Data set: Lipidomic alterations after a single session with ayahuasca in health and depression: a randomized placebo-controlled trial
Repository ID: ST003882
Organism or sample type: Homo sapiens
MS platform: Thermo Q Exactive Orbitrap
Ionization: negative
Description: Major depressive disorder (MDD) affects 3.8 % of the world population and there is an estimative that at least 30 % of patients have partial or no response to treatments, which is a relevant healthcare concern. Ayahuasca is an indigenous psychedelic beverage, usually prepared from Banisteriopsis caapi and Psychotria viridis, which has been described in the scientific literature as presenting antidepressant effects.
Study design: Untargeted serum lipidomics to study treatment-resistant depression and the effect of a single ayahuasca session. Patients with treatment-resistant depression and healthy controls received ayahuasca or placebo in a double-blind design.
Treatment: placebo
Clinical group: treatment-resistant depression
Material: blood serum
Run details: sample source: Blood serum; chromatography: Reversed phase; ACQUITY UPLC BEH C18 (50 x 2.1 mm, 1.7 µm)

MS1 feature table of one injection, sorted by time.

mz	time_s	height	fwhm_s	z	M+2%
330.842	6	7.1e4	4	-	-
247.046	6	8.3e4	5	-	-
285.271	6	7.9e4	4	-	-
175.954	6	7.7e4	4	-	-
208.927	7	2.0e5	13	-	-
465.431	7	1.1e5	4	-	-
201.041	7	9.9e4	22	-	-
486.136	7	8.0e4	7	-	-
426.880	8	4.2e5	7	-	-
252.915	8	3.5e5	6	-	-
340.930	8	2.8e5	5	-	-
191.020	8	1.8e5	12	-	-
174.937	8	1.5e5	6	-	-
418.908	8	1.3e5	4	-	-
262.953	8	9.8e4	4	-	-
229.108	8	8.5e4	6	-	-
216.909	8	1.9e5	6	-	-
208.947	8	1.5e5	4	-	-
490.958	8	9.6e4	20	-	-
412.841	9	1.0e5	14	-	-
504.857	9	8.5e4	7	-	-
125.900	10	1.7e5	4	-	-
334.864	10	1.1e5	16	-	-
147.947	10	8.9e4	21	-	-
127.897	11	1.2e5	28	-	-
115.004	11	8.6e4	4	-	-
131.035	11	7.4e4	22	-	-
214.833	12	1.1e5	19	-	-
221.800	12	8.5e4	25	-	-
472.807	12	7.5e4	5	-	-
208.945	12	2.0e5	8	-	-
138.971	12	7.3e4	11	-	-
203.024	13	8.6e4	6	-	-
125.900	14	1.9e5	5	-	-
311.295	14	1.0e5	12	-	-
117.056	14	7.5e4	29	-	-
289.916	14	8.5e4	11	-	-
251.148	14	8.2e4	6	-	-
388.879	15	8.1e4	11	-	-
125.900	16	1.9e5	17	-	-
600.818	16	8.8e4	15	-	-
229.108	16	7.6e4	16	-	-
294.179	16	7.5e4	6	-	-
426.853	16	2.7e5	20	-	-
214.969	16	1.3e5	37	-	-
408.933	16	1.1e5	21	-	-
275.971	16	1.1e5	28	-	-
225.796	16	9.6e4	9	-	-
218.963	16	9.2e4	37	-	-
357.192	16	7.2e4	32	-	-
232.937	17	1.1e5	16	-	-
213.113	17	9.1e4	15	-	-
122.033	17	8.1e4	16	-	-
219.007	17	7.2e4	3	-	-
316.886	17	7.2e4	17	-	-
520.844	18	4.4e5	19	1	60
519.240	18	1.0e5	29	-	-
504.830	19	1.2e5	11	-	-
413.824	19	8.8e4	19	-	-
415.871	19	7.5e4	16	-	-
427.852	19	7.4e4	12	-	-
273.098	19	7.4e4	9	-	-
509.812	19	3.6e5	23	-	-
406.936	19	2.6e5	22	-	-
512.838	19	1.9e5	26	-	-
502.834	19	1.8e5	17	-	-
450.843	19	1.4e5	12	-	-
377.003	19	8.6e4	27	-	-
490.851	20	2.2e5	15	1	58
572.805	20	2.0e5	28	1	36
212.835	20	9.5e4	29	-	-
359.951	20	7.4e4	7	-	-
236.953	21	2.6e5	23	1	-
360.949	21	1.2e5	18	-	-
568.828	21	1.1e5	12	-	-
766.690	21	9.5e4	20	-	-
113.024	21	9.5e4	16	-	-
550.860	21	9.1e4	18	-	-
413.873	22	1.7e5	16	-	-
394.863	22	1.1e5	18	-	-
379.055	22	7.6e4	21	-	-
632.771	22	8.8e4	19	-	-
550.769	23	3.1e5	24	1	-
350.850	23	9.1e4	35	-	-
112.002	23	7.2e4	18	-	-
165.041	24	7.1e4	28	-	-
295.920	25	4.5e5	18	-	-
237.950	25	2.1e5	21	-	-
376.944	25	1.5e5	16	-	-
552.766	25	1.1e5	19	-	-
282.252	25	9.8e4	17	-	-
513.838	25	7.6e4	21	-	-
312.907	25	7.2e4	12	-	-
688.713	26	1.3e5	20	-	-
629.746	26	1.3e5	20	-	-
378.940	26	9.8e4	10	-	-
296.920	26	8.5e4	15	-	-
276.968	26	7.5e4	24	-	-
393.904	27	3.7e5	17	-	-
210.939	27	8.9e4	10	-	-
625.840	27	8.5e4	11	-	-
484.913	27	7.8e4	17	-	-
451.875	27	2.2e5	12	-	-
547.863	27	2.1e5	14	-	-
610.790	27	1.1e5	23	-	-
436.858	27	9.0e4	31	-	-
298.966	27	8.6e4	20	-	-
472.882	27	8.0e4	7	-	-
410.817	27	7.9e4	14	-	-
418.325	27	7.8e4	18	-	-
453.872	27	7.6e4	12	-	-
529.852	28	7.8e4	14	-	-
285.207	28	7.7e4	8	-	-
435.861	29	1.4e5	31	-	-
452.873	29	1.3e5	22	-	-
394.903	29	8.1e4	25	-	-
433.955	30	1.5e5	18	-	-
494.828	30	1.4e5	33	-	-
230.935	30	1.2e5	12	-	-
548.862	30	7.8e4	10	-	-
375.894	31	2.1e5	26	-	-
385.970	31	1.7e5	17	1	-
458.010	31	1.2e5	13	-	-
279.918	31	1.2e5	5	-	-
654.808	32	1.3e5	22	-	-
316.925	32	1.1e5	28	-	-
392.851	32	9.6e4	16	-	-
188.898	33	2.2e5	16	-	-
546.259	33	1.6e5	16	-	-
190.895	33	1.3e5	18	-	-
376.891	33	1.2e5	27	-	-
356.977	33	1.0e5	18	-	-
357.974	33	7.9e4	12	-	-
381.032	34	1.5e5	18	-	-
130.992	35	1.8e5	11	-	-
141.011	35	1.3e5	6	-	-
382.029	35	9.8e4	16	-	-
373.187	35	9.3e4	35	-	-
278.001	36	3.8e5	19	-	-
307.993	36	2.8e5	18	-	-
172.950	36	8.7e4	14	-	-
314.873	36	8.5e4	20	-	-
125.900	37	1.5e5	10	-	-
280.236	37	7.5e4	19	-	-
332.884	38	1.2e5	26	-	-
534.820	38	8.8e4	16	-	-
470.828	38	9.7e4	30	-	-
452.072	38	7.9e4	24	-	-
209.969	39	3.3e5	13	-	-
178.095	39	9.4e4	12	-	-
405.286	39	8.0e4	30	-	-
617.737	40	4.7e5	5	2	-
302.010	40	9.4e4	4	-	-
661.253	40	7.9e4	4	-	-
470.669	41	2.4e5	4	2	-
224.062	41	1.4e5	4	-	-
256.958	41	8.7e4	14	-	-
396.931	41	3.3e5	9	-	-
141.053	41	2.9e5	14	-	-
148.970	41	1.7e5	5	-	-
336.910	41	1.7e5	8	-	-
474.854	41	1.6e5	12	-	-
115.921	41	1.3e5	13	-	-
696.771	41	1.0e5	7	2	-
467.313	41	1.0e5	7	-	-
396.876	41	9.1e4	7	-	-
147.963	41	9.1e4	5	-	-
537.347	41	8.8e4	5	-	-
287.045	41	8.6e4	20	-	-
467.287	41	7.2e4	28	-	-
299.006	42	4.1e5	10	-	-
414.887	42	2.7e5	11	1	-
387.026	42	2.1e5	4	-	-
276.943	42	1.5e5	9	-	-
143.991	42	1.3e5	8	-	-
255.960	42	1.1e5	13	-	-
556.857	42	8.8e4	4	-	-
254.623	42	8.1e4	3	-	-
141.011	43	2.7e5	11	-	-
336.964	43	1.9e5	8	-	-
209.004	43	1.2e5	4	-	-
125.900	43	1.2e5	15	-	-
142.910	43	1.0e5	12	-	-
289.908	44	4.2e5	3	-	-
165.005	44	3.4e5	6	-	-
464.004	44	1.2e5	4	-	-
290.883	44	1.0e5	4	-	-
255.124	44	7.6e4	12	-	-
196.000	44	4.1e5	3	-	-
230.012	44	3.3e5	4	-	-
210.939	44	2.9e5	6	-	-
246.008	44	2.7e5	4	-	-
254.982	44	2.3e5	4	-	-
281.974	44	1.8e5	7	-	-
194.956	44	1.3e5	5	-	-
324.762	44	9.1e4	4	-	-
294.815	45	3.7e5	5	-	-
181.000	45	3.6e5	5	-	-
432.014	45	3.1e5	5	-	-
133.992	45	3.0e5	5	-	-
